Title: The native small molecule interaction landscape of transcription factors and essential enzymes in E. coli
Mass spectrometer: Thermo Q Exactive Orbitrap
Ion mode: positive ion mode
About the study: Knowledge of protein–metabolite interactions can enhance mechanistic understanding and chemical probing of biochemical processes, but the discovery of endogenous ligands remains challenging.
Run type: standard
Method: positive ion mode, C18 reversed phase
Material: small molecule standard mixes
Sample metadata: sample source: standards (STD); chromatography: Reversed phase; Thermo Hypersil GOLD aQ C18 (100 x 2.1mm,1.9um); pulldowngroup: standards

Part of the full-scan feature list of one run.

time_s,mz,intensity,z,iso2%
499,337.272,5.2e4,-,-
499,167.143,5.0e4,-,-
500,721.645,2.5e5,-,-
500,781.637,1.8e5,1,-
500,754.618,1.4e5,-,-
500,535.520,7.8e4,-,-
500,551.502,6.0e4,-,-
500,341.157,5.6e4,-,-
501,512.503,6.2e4,-,-
501,501.375,5.8e4,-,-
501,253.252,4.9e4,-,-
501,494.191,4.7e4,-,-
501,339.178,3.9e4,-,-
502,545.501,2.1e5,1,-
502,221.154,6.7e4,-,-
502,661.437,6.2e4,-,-
502,795.654,6.1e4,-,-
502,568.563,5.7e4,-,-
502,341.266,5.3e4,-,-
502,201.073,4.4e4,-,-
503,682.447,1.0e5,-,-
503,907.953,4.5e4,-,-
504,211.094,5.8e4,-,-
504,829.725,5.7e4,-,-
504,824.766,4.4e4,-,-
504,283.225,4.4e4,-,-
504,367.173,3.9e4,-,-
505,327.307,7.6e4,-,-
505,346.348,7.4e4,-,-
505,436.233,4.5e4,-,-
505,285.131,4.4e4,-,-
505,279.194,4.4e4,-,-
505,321.131,3.7e4,-,-
506,421.329,7.3e4,-,-
506,721.575,5.0e4,-,-
506,215.089,4.7e4,-,-
507,563.576,8.4e4,-,-
507,255.158,4.8e4,-,-
507,637.588,4.6e4,-,-
507,155.107,4.3e4,-,-
